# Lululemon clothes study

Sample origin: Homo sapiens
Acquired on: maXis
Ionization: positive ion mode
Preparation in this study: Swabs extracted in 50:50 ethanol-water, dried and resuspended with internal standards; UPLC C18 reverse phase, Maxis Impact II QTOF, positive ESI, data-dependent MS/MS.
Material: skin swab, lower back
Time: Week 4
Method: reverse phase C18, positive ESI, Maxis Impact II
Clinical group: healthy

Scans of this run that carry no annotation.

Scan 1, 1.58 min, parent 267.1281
267.1282 = 100, 249.2350 = 8, 249.1438 = 19, 249.1030 = 13, 245.0025 = 22, 230.8855 = 19, 223.1266 = 17, 207.0856 = 9, 173.0950 = 17, 109.0665 = 22

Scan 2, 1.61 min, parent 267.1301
267.1289 = 100, 249.1476 = 11, 232.1709 = 16, 230.1574 = 8, 221.0733 = 17, 212.9241 = 17, 207.1118 = 13, 181.0690 = 11, 171.0291 = 12, 152.0686 = 18, 143.1060 = 16, 127.8798 = 3

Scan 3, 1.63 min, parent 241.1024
241.1048 = 100, 224.0947 = 23, 222.9217 = 25, 207.1403 = 24, 204.0848 = 30, 187.1049 = 27, 181.0394 = 15, 176.0554 = 30, 165.0811 = 21, 88.1145 = 5

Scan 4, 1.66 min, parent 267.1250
267.1219 = 100, 263.0284 = 22, 262.8798 = 11, 251.1192 = 18, 249.1444 = 32, 249.1195 = 11, 249.0425 = 19, 247.0928 = 17, 243.0463 = 10, 229.9187 = 27, 226.0578 = 19, 211.0944 = 13, 210.0223 = 17, 207.1003 = 22, 203.0280 = 26, 183.0978 = 17, 176.0132 = 5, 116.1152 = 13

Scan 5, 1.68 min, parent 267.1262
267.1281 = 100, 258.0172 = 15, 254.1548 = 15, 248.0360 = 21, 231.9342 = 15, 231.0495 = 22, 227.9511 = 7, 226.1447 = 29, 209.0883 = 18, 208.9846 = 14, 207.1032 = 15, 207.0774 = 12, 183.1410 = 19, 171.0083 = 23, 127.0457 = 9, 111.9810 = 7

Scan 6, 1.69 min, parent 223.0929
223.0910 = 100, 214.0997 = 22, 207.0975 = 10, 206.1128 = 16, 189.1263 = 21, 189.0797 = 13, 183.0978 = 21, 177.0452 = 27, 168.0549 = 24, 167.0599 = 22, 141.9671 = 17, 136.9346 = 27, 125.0958 = 22

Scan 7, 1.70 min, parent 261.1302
261.1286 = 100, 250.8382 = 8, 245.0808 = 7, 244.1277 = 7, 243.1268 = 5, 243.0988 = 7, 243.0488 = 6, 234.9982 = 6, 233.1062 = 5, 227.1578 = 7, 221.0553 = 7, 215.0564 = 7, 201.0040 = 4, 199.0550 = 2, 191.0288 = 4, 187.1348 = 4, 185.0376 = 9, 183.0707 = 7, 166.9722 = 6, 159.0886 = 6, 149.0871 = 6, 132.1050 = 7, 123.1168 = 6, 113.0858 = 4, 113.0562 = 18, 84.0407 = 8

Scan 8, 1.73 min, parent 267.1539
267.1542 = 100, 249.1445 = 15, 249.0376 = 15, 241.1346 = 16, 241.0387 = 16, 234.0104 = 20, 222.1941 = 10, 221.1563 = 12, 215.0888 = 16, 205.0677 = 19, 201.1257 = 17, 194.0854 = 18, 185.1137 = 11, 158.9272 = 10, 113.9601 = 15, 111.9790 = 15, 110.0737 = 18, 107.0855 = 13, 99.0485 = 24, 93.0669 = 21, 85.0424 = 6

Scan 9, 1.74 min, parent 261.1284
261.1313 = 100, 252.1084 = 9, 251.0787 = 7, 249.0789 = 6, 245.1407 = 9, 245.0683 = 6, 243.1461 = 7, 243.0561 = 5, 242.1286 = 4, 240.1248 = 6, 221.1211 = 4, 221.0678 = 7, 220.0828 = 7, 220.0622 = 6, 215.0622 = 6, 211.1238 = 5, 209.1146 = 4, 202.1469 = 7, 201.1232 = 4, 197.0377 = 3, 179.1131 = 6, 137.0958 = 5, 136.0740 = 6, 129.0470 = 4, 110.0738 = 7, 95.0856 = 4

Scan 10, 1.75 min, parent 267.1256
267.1293 = 100, 248.9375 = 10, 248.1745 = 17, 243.0157 = 12, 232.1440 = 14, 227.0264 = 7, 226.9814 = 14, 225.1669 = 10, 225.0294 = 10, 222.0252 = 15, 191.0734 = 17, 187.1217 = 11, 180.9809 = 8, 170.9643 = 18, 169.1232 = 14, 162.9722 = 10, 159.0806 = 17, 156.1205 = 12, 151.1126 = 18, 99.0427 = 18

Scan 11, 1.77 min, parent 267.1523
267.1549 = 100, 256.0189 = 37, 251.1826 = 46, 250.2618 = 32, 249.2044 = 37, 249.1069 = 49, 248.0927 = 29, 245.0126 = 41, 244.0597 = 32, 233.0853 = 41, 231.1345 = 29, 231.0860 = 54, 231.0164 = 53, 225.0053 = 59, 224.1310 = 34, 217.0473 = 59, 188.8581 = 34, 184.1099 = 34, 181.0558 = 58, 158.9323 = 90, 144.0176 = 10, 141.0173 = 32, 111.0831 = 41

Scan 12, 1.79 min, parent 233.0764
233.0778 = 100, 226.1474 = 11, 223.0227 = 16, 222.0631 = 23, 220.9398 = 13, 216.0533 = 13, 215.0271 = 29, 214.9278 = 15, 214.0149 = 12, 207.0026 = 11, 180.0091 = 8, 169.1433 = 18, 157.1219 = 4, 139.0539 = 24, 95.8870 = 12

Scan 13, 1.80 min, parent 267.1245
267.1281 = 100, 251.0463 = 15, 250.9390 = 31, 250.0691 = 15, 249.1472 = 25, 249.1252 = 25, 245.0121 = 11, 244.0218 = 18, 240.8868 = 16, 237.0786 = 26, 233.0696 = 25, 224.1214 = 23, 221.0523 = 21, 199.0296 = 19, 187.0775 = 18, 170.1237 = 26, 161.0554 = 10, 132.9808 = 25

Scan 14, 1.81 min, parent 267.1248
265.0701 = 75, 263.0250 = 81, 261.0714 = 59, 250.1511 = 84, 249.0719 = 59, 248.8206 = 47, 225.0617 = 56, 208.1045 = 59, 207.0543 = 69, 194.9101 = 63, 178.0322 = 88, 171.0550 = 100, 165.9855 = 56, 165.0274 = 41, 162.0579 = 81

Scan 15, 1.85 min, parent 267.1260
265.1035 = 58, 258.0884 = 72, 250.1142 = 81, 249.1514 = 50, 243.0222 = 94, 239.1139 = 17, 224.1284 = 64, 223.1426 = 39, 223.0206 = 61, 219.0857 = 64, 215.1419 = 75, 213.1660 = 44, 209.1177 = 67, 207.1009 = 100, 197.0379 = 67, 193.9638 = 72, 185.1115 = 69

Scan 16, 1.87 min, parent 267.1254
267.1286 = 100, 255.0611 = 25, 250.1142 = 16, 249.1797 = 10, 249.1231 = 11, 249.0728 = 9, 249.0225 = 10, 244.1597 = 13, 235.0296 = 7, 227.0206 = 21, 221.0177 = 11, 219.1240 = 12, 217.9993 = 11, 212.9247 = 12, 203.0712 = 7, 195.2278 = 3, 185.0844 = 8, 174.0456 = 16, 173.0959 = 11

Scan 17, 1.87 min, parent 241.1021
241.1044 = 100, 225.0894 = 10, 223.0957 = 17, 223.0847 = 13, 223.0777 = 12, 221.9542 = 13, 204.0713 = 18, 202.1068 = 26, 202.0593 = 16, 195.1193 = 23, 195.0609 = 26, 187.1437 = 14, 184.1724 = 20, 183.1011 = 12, 182.0919 = 17, 181.1177 = 18, 181.0825 = 14, 181.0481 = 16, 180.0473 = 18, 177.0987 = 13, 177.0775 = 15, 165.0919 = 16, 125.0561 = 20, 102.0911 = 25, 99.0329 = 21

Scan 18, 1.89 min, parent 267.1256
265.1061 = 77, 265.0023 = 51, 263.0511 = 60, 251.0562 = 63, 250.1199 = 77, 249.1346 = 86, 242.0601 = 83, 240.1306 = 63, 239.0794 = 37, 227.0266 = 91, 221.1267 = 71, 220.1298 = 71, 211.7605 = 63, 209.1229 = 49, 195.9738 = 91, 185.0433 = 100, 183.0979 = 54, 166.1243 = 74, 125.1137 = 71, 113.0605 = 69

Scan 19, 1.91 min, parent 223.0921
223.0945 = 100, 217.0237 = 3, 208.8437 = 2, 205.1220 = 4, 205.0849 = 4, 205.0136 = 3, 193.0464 = 4, 189.9379 = 6, 189.1319 = 3, 181.0852 = 3, 173.1007 = 4, 165.1274 = 5, 161.0936 = 4, 149.1238 = 3, 141.9624 = 4, 129.1034 = 5, 123.0750 = 5, 109.0876 = 4, 105.0347 = 5, 97.9674 = 4, 84.0956 = 6, 84.0262 = 4

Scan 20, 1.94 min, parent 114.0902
114.0900 = 100, 97.0686 = 20

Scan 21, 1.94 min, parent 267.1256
267.1279 = 100, 258.0875 = 12, 251.1570 = 17, 251.1223 = 9, 249.1211 = 19, 249.0878 = 13, 248.0610 = 13, 244.0283 = 18, 223.1149 = 15, 215.9891 = 15, 215.0536 = 17, 211.0654 = 15, 209.0825 = 10, 207.1009 = 14, 199.1029 = 15, 190.0860 = 14, 189.9075 = 15, 179.0674 = 10, 163.0710 = 10, 157.0672 = 15, 147.1096 = 16, 133.0314 = 10, 113.0308 = 15, 107.0504 = 13

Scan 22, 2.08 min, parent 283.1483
283.1510 = 100, 273.0863 = 15, 266.1151 = 10, 265.1437 = 39, 265.0765 = 15, 262.0568 = 12, 261.0262 = 18, 255.0442 = 7, 251.0811 = 16, 247.1458 = 13, 240.7849 = 7, 238.0947 = 11, 231.0583 = 9, 225.1083 = 20, 225.0736 = 10, 223.0911 = 9, 222.1581 = 9, 210.9322 = 9, 209.1025 = 8, 183.0491 = 19, 181.0806 = 10, 171.0992 = 11, 166.0548 = 13, 161.0984 = 7, 155.1189 = 9, 139.0422 = 11, 121.1010 = 14, 99.0464 = 19

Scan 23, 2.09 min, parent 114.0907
114.0912 = 100, 94.0666 = 6

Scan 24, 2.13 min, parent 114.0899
114.5543 = 11, 114.1199 = 7, 114.0917 = 100, 113.8095 = 9, 113.0602 = 21

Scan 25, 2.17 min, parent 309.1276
309.1303 = 100, 307.1552 = 5, 307.1273 = 6, 291.0994 = 7, 291.0382 = 5, 287.1511 = 8, 273.1953 = 8, 271.1616 = 6, 259.0451 = 6, 257.0744 = 6, 251.1539 = 7, 248.1678 = 6, 244.1591 = 7, 243.1177 = 6, 239.8436 = 7, 238.0581 = 8, 221.0733 = 8, 208.9386 = 6, 207.1118 = 7, 206.0899 = 5, 195.0994 = 9, 194.9769 = 7, 192.0874 = 7, 177.0743 = 5, 170.0565 = 10, 165.0914 = 6, 150.1030 = 5, 123.0462 = 7

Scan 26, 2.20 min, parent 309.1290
309.1318 = 100, 307.1625 = 9, 307.1136 = 12, 303.0335 = 10, 284.1692 = 8, 279.0361 = 8, 273.1033 = 8, 271.0569 = 10, 270.0676 = 11, 261.0139 = 10, 259.0966 = 14, 254.9462 = 8, 250.1484 = 10, 246.0955 = 14, 245.0500 = 9, 242.8851 = 9, 240.1245 = 15, 237.0270 = 11, 232.0649 = 11, 215.0159 = 8, 205.9872 = 11, 205.0565 = 8, 187.0153 = 10, 177.0533 = 11, 153.0206 = 10, 127.0413 = 18, 117.0917 = 13, 114.0623 = 14

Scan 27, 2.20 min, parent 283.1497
283.1524 = 100, 281.1324 = 22, 267.1562 = 27, 266.1426 = 42, 261.1619 = 27, 259.0293 = 21, 258.1006 = 19, 246.0518 = 34, 241.1347 = 21, 233.0701 = 19, 225.0352 = 17, 223.1392 = 17, 223.1035 = 16, 221.0054 = 15, 219.1442 = 17, 212.9795 = 29, 206.0215 = 17, 203.0992 = 23, 186.0307 = 31, 185.0786 = 23, 180.0095 = 19, 177.0135 = 18, 166.0859 = 17, 161.0987 = 29, 159.1181 = 18, 158.9950 = 18, 157.0324 = 27, 114.0516 = 22

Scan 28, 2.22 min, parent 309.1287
309.1305 = 100, 307.1547 = 8, 307.1198 = 8, 297.1714 = 9, 293.1138 = 8, 293.0320 = 7, 291.0662 = 10, 274.1337 = 8, 268.7137 = 10, 265.0569 = 10, 263.9945 = 13, 252.1234 = 11, 251.1125 = 12, 248.0952 = 8, 234.9950 = 9, 230.9402 = 9, 227.1517 = 11, 223.0791 = 18, 217.0806 = 14, 197.1153 = 8, 185.0781 = 9, 185.0429 = 12, 181.0098 = 9, 178.0532 = 12, 171.1096 = 13, 164.0233 = 15, 145.0083 = 11, 123.0438 = 12

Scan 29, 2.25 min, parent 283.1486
283.1502 = 100, 267.1293 = 12, 265.1378 = 13, 265.1151 = 12, 264.1076 = 16, 252.0663 = 14, 243.2321 = 11, 227.0105 = 11, 225.1122 = 17, 221.1143 = 13, 217.0701 = 9, 205.0900 = 15, 202.1149 = 16, 200.0478 = 21, 194.9904 = 17, 185.0834 = 18, 174.0448 = 17, 173.0898 = 12, 167.0698 = 13, 165.0092 = 13, 157.1193 = 11, 153.0940 = 9, 148.0432 = 19, 144.0649 = 13, 139.0538 = 14, 127.0409 = 14, 113.0666 = 11, 109.0998 = 15

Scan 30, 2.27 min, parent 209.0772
209.0786 = 100, 197.1268 = 10, 194.0634 = 9, 193.0823 = 21, 191.0180 = 8, 190.1218 = 10, 180.0308 = 12, 178.0615 = 5, 166.0678 = 11, 164.0517 = 14, 151.0291 = 14, 149.0751 = 8, 149.0451 = 15, 148.9730 = 8, 125.0937 = 12, 113.0605 = 5, 105.0346 = 13, 95.0446 = 13, 83.0851 = 12

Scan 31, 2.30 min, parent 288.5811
285.0293 = 18, 283.9980 = 16, 277.0771 = 25, 277.0172 = 19, 271.2210 = 18, 268.0714 = 29, 259.0646 = 19, 245.0625 = 20, 243.1676 = 15, 229.0562 = 16, 227.1253 = 18, 221.0410 = 18, 214.0184 = 17, 185.0815 = 100, 185.0126 = 15, 184.1343 = 15, 183.9857 = 21, 183.1088 = 16, 170.9980 = 20, 168.0767 = 15, 158.9951 = 19, 141.0954 = 16, 137.0537 = 20, 126.0847 = 18, 115.0641 = 19, 113.0850 = 16, 113.0603 = 37, 107.0835 = 18

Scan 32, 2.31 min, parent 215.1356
215.1372 = 100, 199.1339 = 23, 198.1178 = 15, 196.0657 = 23, 189.0359 = 21, 183.0359 = 17, 182.0135 = 8, 179.0754 = 22, 179.0248 = 12, 174.9659 = 10, 169.0788 = 14, 163.0736 = 17, 155.1074 = 63, 155.0695 = 24, 154.1172 = 14, 151.0805 = 28, 141.0905 = 25, 111.0767 = 17, 91.0720 = 21, 87.0578 = 25, 85.0406 = 17

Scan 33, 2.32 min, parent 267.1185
267.1204 = 100, 264.9731 = 10, 258.0876 = 10, 256.1174 = 11, 251.0813 = 7, 249.1381 = 12, 249.1098 = 9, 227.1220 = 7, 221.0881 = 8, 214.1376 = 6, 210.0887 = 10, 209.0797 = 12, 207.0975 = 7, 201.0127 = 10, 197.0541 = 8, 195.0186 = 15, 189.0907 = 7, 183.1059 = 8, 167.1062 = 8, 162.1949 = 10, 161.1365 = 10, 116.8977 = 10

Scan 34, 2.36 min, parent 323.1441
323.1472 = 100, 321.1424 = 23, 306.2377 = 28, 305.9485 = 22, 305.1305 = 33, 294.1651 = 16, 290.8953 = 19, 265.1090 = 28, 263.1283 = 25, 259.0897 = 17, 255.0252 = 27, 253.1206 = 24, 237.0756 = 25, 232.1828 = 20, 232.0523 = 17, 229.0738 = 22, 221.0849 = 29, 209.1515 = 19, 199.1814 = 15, 187.0749 = 14, 185.1297 = 16, 179.1206 = 22, 177.0503 = 16, 165.1246 = 16, 163.0048 = 16, 141.0147 = 16, 125.0623 = 16, 99.0524 = 15

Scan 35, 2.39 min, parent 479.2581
468.5732 = 15, 443.1281 = 10, 425.2523 = 11, 311.1672 = 16, 285.1425 = 10, 276.1120 = 12, 268.0739 = 9, 267.1234 = 18, 260.0454 = 9, 252.1275 = 12, 252.0978 = 12, 252.0757 = 9, 251.1253 = 100, 251.0918 = 13, 248.1514 = 9, 241.1355 = 8, 239.1328 = 8, 238.1404 = 9, 237.1072 = 12, 233.0389 = 9, 211.0939 = 9, 197.0424 = 9, 195.0932 = 9, 185.0942 = 11, 183.1486 = 8, 169.0580 = 9, 143.1008 = 8, 115.0445 = 9

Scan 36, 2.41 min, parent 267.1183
267.1175 = 100, 261.0628 = 14, 250.1886 = 25, 249.1535 = 15, 249.1129 = 17, 249.0716 = 17, 247.0078 = 19, 241.1618 = 14, 233.0755 = 12, 225.9975 = 11, 215.0561 = 8, 207.0827 = 22, 204.9760 = 19, 202.1008 = 15, 189.0602 = 24, 185.1322 = 20, 181.0820 = 17, 179.9101 = 14, 179.1523 = 10, 175.1315 = 15, 170.0847 = 12, 167.0801 = 17, 143.1080 = 23, 141.0878 = 25, 115.0403 = 14, 101.0962 = 28

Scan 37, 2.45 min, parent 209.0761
209.0754 = 100, 207.1173 = 10, 202.0245 = 15, 193.0851 = 11, 191.1058 = 9, 185.0105 = 8, 184.0852 = 13, 167.0674 = 10, 166.0881 = 14, 163.0735 = 5, 149.0992 = 18, 149.0506 = 10, 147.0805 = 12, 147.0129 = 8, 124.0865 = 15, 119.0780 = 14, 109.0646 = 11, 90.9769 = 8

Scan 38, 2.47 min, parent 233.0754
233.0774 = 100, 223.0882 = 36, 219.0553 = 10, 218.0631 = 9, 216.0563 = 13, 215.1293 = 18, 207.0571 = 21, 205.0732 = 21, 203.0817 = 22, 197.1210 = 21, 193.0821 = 25, 179.1045 = 24, 179.0379 = 17, 177.2252 = 8, 176.9999 = 21, 175.1149 = 28, 157.0895 = 21, 151.0705 = 7, 146.0583 = 21, 143.0010 = 14, 129.0715 = 16, 118.9868 = 17, 112.0737 = 29, 79.0562 = 18

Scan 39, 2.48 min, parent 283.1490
283.1516 = 100, 281.1353 = 3, 281.1119 = 3, 278.0916 = 7, 271.0924 = 3, 267.1669 = 5, 266.1476 = 3, 265.1407 = 10, 263.0152 = 3, 261.0166 = 3, 259.0673 = 6, 254.0910 = 2, 250.0818 = 4, 243.0491 = 3, 233.0636 = 5, 232.0735 = 3, 227.0498 = 4, 225.1274 = 3, 213.1855 = 4, 212.0037 = 4, 209.8490 = 4, 203.0590 = 5, 189.0959 = 4, 173.0585 = 3, 165.0990 = 6, 150.0760 = 2, 134.0578 = 4, 125.0601 = 4

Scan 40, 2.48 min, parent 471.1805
471.1836 = 100, 469.2424 = 13, 469.0052 = 12, 468.9448 = 17, 468.1904 = 12, 461.7534 = 17, 461.1930 = 12, 426.1036 = 15, 406.0862 = 12, 391.0937 = 12, 381.0532 = 12, 327.1299 = 12, 313.1804 = 14, 299.1144 = 12, 296.0604 = 13, 283.1414 = 12, 269.0535 = 13, 268.1624 = 13, 266.1313 = 15, 259.0795 = 13, 243.0833 = 14, 234.0710 = 13, 228.0712 = 14, 211.1029 = 16, 211.0769 = 14, 176.1188 = 13, 91.0605 = 12, 86.0960 = 16

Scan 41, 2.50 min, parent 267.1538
267.1559 = 100, 253.0701 = 14, 252.0795 = 14, 251.1255 = 8, 250.1166 = 14, 249.1357 = 14, 249.1140 = 45, 248.9527 = 12, 248.8961 = 12, 223.1360 = 16, 219.2088 = 13, 216.0828 = 13, 209.1183 = 16, 209.0451 = 10, 208.1333 = 13, 205.0363 = 13, 204.0793 = 16, 199.0467 = 12, 193.1376 = 17, 192.0791 = 14, 181.0877 = 8, 173.1137 = 14, 173.0927 = 12, 140.0045 = 8, 117.0872 = 12, 111.0410 = 12, 93.0746 = 9, 85.0424 = 13

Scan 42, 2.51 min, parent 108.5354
99.5267 = 31, 98.5112 = 100, 97.5184 = 33, 96.0100 = 37, 87.0021 = 41, 86.0074 = 33

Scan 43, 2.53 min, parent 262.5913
261.0780 = 29, 260.0915 = 60, 251.1573 = 23, 251.0871 = 100, 246.0299 = 23, 241.0450 = 23, 217.0209 = 30, 209.0223 = 35, 197.0662 = 61, 193.0872 = 33, 190.0670 = 21, 189.1292 = 31, 188.0517 = 23, 179.0463 = 23, 177.0083 = 47, 176.1165 = 22, 173.0432 = 21, 171.0814 = 25, 169.1256 = 23, 162.0556 = 27, 159.0791 = 28, 158.9942 = 37, 156.0955 = 22, 145.1070 = 23, 107.0629 = 26, 102.0981 = 27, 95.0505 = 23, 93.0686 = 21

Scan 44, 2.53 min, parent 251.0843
251.0849 = 100, 234.9895 = 45, 234.1050 = 33, 234.0105 = 33, 233.1157 = 39, 223.1362 = 33, 222.0873 = 38, 218.9821 = 35, 216.0831 = 48, 210.1161 = 38, 209.9590 = 43, 209.1058 = 38, 188.0626 = 67, 187.1161 = 39, 184.0694 = 41, 176.0636 = 49, 173.1401 = 42, 173.0877 = 39, 161.0608 = 61, 160.9774 = 32, 157.1023 = 39, 149.1020 = 49, 143.0013 = 52, 128.0241 = 55, 127.0390 = 39, 120.0800 = 42, 95.0816 = 46, 95.0486 = 38

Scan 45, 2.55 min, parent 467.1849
467.1905 = 100, 465.1786 = 5, 450.1920 = 5, 434.9013 = 7, 385.1741 = 7, 333.1261 = 5, 319.0870 = 6, 305.1345 = 5, 293.1399 = 5, 291.1183 = 6, 283.1494 = 5, 283.1221 = 5, 281.1363 = 7, 271.0896 = 5, 260.0527 = 5, 259.0549 = 5, 236.1203 = 6, 225.1786 = 6, 215.1385 = 4, 214.1174 = 5, 201.0129 = 5, 197.0850 = 6, 189.0333 = 5, 183.0576 = 5, 177.0586 = 5, 133.0852 = 6, 102.0539 = 4, 89.0612 = 4

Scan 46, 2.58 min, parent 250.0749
248.1806 = 41, 247.0837 = 32, 242.1191 = 72, 237.0301 = 66, 233.0823 = 42, 224.0922 = 34, 221.0706 = 32, 218.9968 = 39, 213.0638 = 44, 209.0799 = 35, 203.0623 = 75, 201.0072 = 34, 193.0648 = 100, 192.1787 = 35, 192.0959 = 35, 191.1062 = 34, 190.9851 = 41, 184.0559 = 41, 183.0711 = 39, 161.0078 = 39, 158.9875 = 39, 153.0108 = 31, 147.0470 = 44, 146.9987 = 39, 133.9681 = 41, 133.0845 = 32, 107.0506 = 42, 87.0443 = 52

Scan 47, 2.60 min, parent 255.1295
243.0870 = 10, 239.1628 = 11, 239.1258 = 7, 237.1590 = 8, 236.0990 = 8, 234.0655 = 8, 213.9106 = 4, 211.1381 = 6, 209.0828 = 9, 208.1422 = 5, 197.1186 = 7, 196.1016 = 19, 195.1552 = 5, 195.0982 = 100, 195.0495 = 4, 177.0825 = 9, 175.0241 = 9, 163.0510 = 8, 154.0669 = 11, 153.0896 = 9, 135.0745 = 9, 132.9834 = 10, 121.8388 = 11, 121.0838 = 6, 99.0407 = 9

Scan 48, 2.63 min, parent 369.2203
369.2214 = 100, 367.2083 = 25, 367.1768 = 32, 364.1376 = 11, 360.1395 = 11, 352.2355 = 14, 350.1940 = 13, 335.1030 = 13, 321.1432 = 11, 310.1787 = 20, 305.1105 = 16, 280.0920 = 14, 270.0482 = 13, 266.9514 = 16, 266.1451 = 14, 265.0449 = 12, 259.1097 = 17, 249.0914 = 11, 241.1535 = 12, 241.0731 = 12, 210.1440 = 13, 206.1189 = 15, 204.1167 = 17, 197.0796 = 11, 185.0652 = 20, 181.1069 = 14, 181.0827 = 16, 160.0995 = 12

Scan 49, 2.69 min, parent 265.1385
265.1413 = 100, 249.1470 = 8, 249.1090 = 6, 249.0901 = 9, 247.1270 = 8, 243.0990 = 7, 237.0390 = 7, 236.0803 = 6, 232.0676 = 9, 219.0761 = 7, 217.0851 = 7, 215.1120 = 10, 213.1362 = 8, 211.0683 = 9, 209.1187 = 6, 208.0991 = 13, 207.1014 = 36, 203.1415 = 6, 189.1153 = 9, 181.0475 = 7, 173.9926 = 7, 171.1202 = 7, 167.1731 = 6, 167.1077 = 8, 158.9923 = 7, 134.0878 = 8, 120.0777 = 6, 100.9903 = 6

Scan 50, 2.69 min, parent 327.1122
325.1690 = 8, 314.0846 = 5, 309.1688 = 5, 295.2217 = 5, 291.2080 = 5, 291.1808 = 8, 288.1237 = 5, 282.1448 = 6, 268.0898 = 19, 267.0834 = 100, 266.1407 = 5, 249.1062 = 5, 233.0547 = 5, 229.0890 = 5, 217.1450 = 5, 181.0523 = 9, 167.0701 = 5, 165.0070 = 5, 162.0503 = 5, 159.0741 = 5, 158.1022 = 5, 149.0556 = 5, 146.0584 = 6, 125.0936 = 5, 115.0917 = 5, 110.9759 = 6, 103.0925 = 4, 99.0397 = 6

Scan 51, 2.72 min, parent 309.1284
309.1317 = 100, 307.2008 = 13, 307.1578 = 13, 307.1000 = 13, 299.0943 = 14, 294.1588 = 8, 290.1456 = 11, 289.1322 = 8, 282.1250 = 9, 275.0782 = 10, 267.1562 = 8, 251.1226 = 8, 249.1477 = 11, 238.0951 = 16, 237.0944 = 11, 223.1272 = 10, 209.0309 = 11, 203.0622 = 12, 178.0112 = 9, 159.0000 = 11, 151.1124 = 10, 151.0782 = 12, 145.0494 = 8, 123.0441 = 8, 113.0606 = 9, 109.0660 = 13, 90.0525 = 9, 75.0501 = 9
